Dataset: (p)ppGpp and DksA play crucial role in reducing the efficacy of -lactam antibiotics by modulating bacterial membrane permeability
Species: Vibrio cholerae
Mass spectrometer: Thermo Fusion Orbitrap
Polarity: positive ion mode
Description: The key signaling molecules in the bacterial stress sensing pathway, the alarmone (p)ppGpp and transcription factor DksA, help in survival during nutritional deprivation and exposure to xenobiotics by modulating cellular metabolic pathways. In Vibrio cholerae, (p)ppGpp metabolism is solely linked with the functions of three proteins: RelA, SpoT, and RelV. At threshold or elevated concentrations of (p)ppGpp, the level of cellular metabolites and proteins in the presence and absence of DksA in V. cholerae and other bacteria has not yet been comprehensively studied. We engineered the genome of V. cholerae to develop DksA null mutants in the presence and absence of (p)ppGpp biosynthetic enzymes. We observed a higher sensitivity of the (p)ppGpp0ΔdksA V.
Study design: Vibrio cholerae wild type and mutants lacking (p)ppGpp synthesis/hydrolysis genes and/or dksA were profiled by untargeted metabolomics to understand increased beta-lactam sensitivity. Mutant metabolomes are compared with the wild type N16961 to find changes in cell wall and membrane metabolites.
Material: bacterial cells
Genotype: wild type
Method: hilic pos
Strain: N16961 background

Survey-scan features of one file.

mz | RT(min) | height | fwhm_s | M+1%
357.240 | 0.90 | 6.3e4 | 9 | -
583.305 | 0.90 | 6.2e4 | 9 | -
389.095 | 0.90 | 5.8e4 | 7 | -
496.421 | 0.90 | 5.7e4 | 7 | -
406.234 | 0.90 | 5.6e4 | 5 | -
509.255 | 0.90 | 5.5e4 | 5 | -
465.229 | 0.90 | 4.7e4 | 7 | -
363.311 | 0.90 | 3.9e4 | 5 | -
576.378 | 0.90 | 3.7e4 | 5 | -
563.208 | 0.90 | 3.0e4 | 7 | -
548.346 | 0.93 | 8.5e4 | 7 | -
539.276 | 0.93 | 5.5e4 | 7 | -
732.518 | 0.93 | 4.4e4 | 7 | -
769.499 | 0.93 | 3.2e4 | 7 | -
813.503 | 0.93 | 2.5e4 | 7 | 48
708.517 | 0.93 | 2.0e4 | 7 | -
799.488 | 0.93 | 1.6e4 | 7 | -
805.570 | 0.96 | 8.3e4 | 7 | -
752.544 | 0.96 | 7.7e4 | 7 | -
603.535 | 0.96 | 6.9e4 | 7 | 44
750.527 | 0.96 | 6.8e4 | 9 | -
311.258 | 0.96 | 6.1e4 | 9 | -
743.484 | 0.96 | 5.3e4 | 9 | -
706.502 | 0.96 | 4.6e4 | 9 | -
777.539 | 0.96 | 4.5e4 | 7 | -
589.519 | 0.96 | 4.4e4 | 7 | -
762.528 | 0.96 | 4.2e4 | 7 | -
695.486 | 0.99 | 8.9e4 | 7 | -
733.442 | 0.99 | 6.5e4 | 9 | 38
684.481 | 0.99 | 4.9e4 | 7 | -
771.479 | 0.99 | 1.8e4 | 7 | -
741.466 | 0.99 | 1.4e4 | 7 | -
731.426 | 1.02 | 3.7e4 | 7 | -
536.166 | 1.02 | 2.9e4 | 5 | -
284.295 | 1.05 | 7.8e4 | 9 | -
430.210 | 1.05 | 5.5e4 | 7 | -
797.414 | 1.05 | 4.4e4 | 9 | -
363.310 | 1.08 | 1.0e5 | 5 | -
410.220 | 1.08 | 9.3e4 | 7 | -
456.441 | 1.08 | 6.2e4 | 7 | -
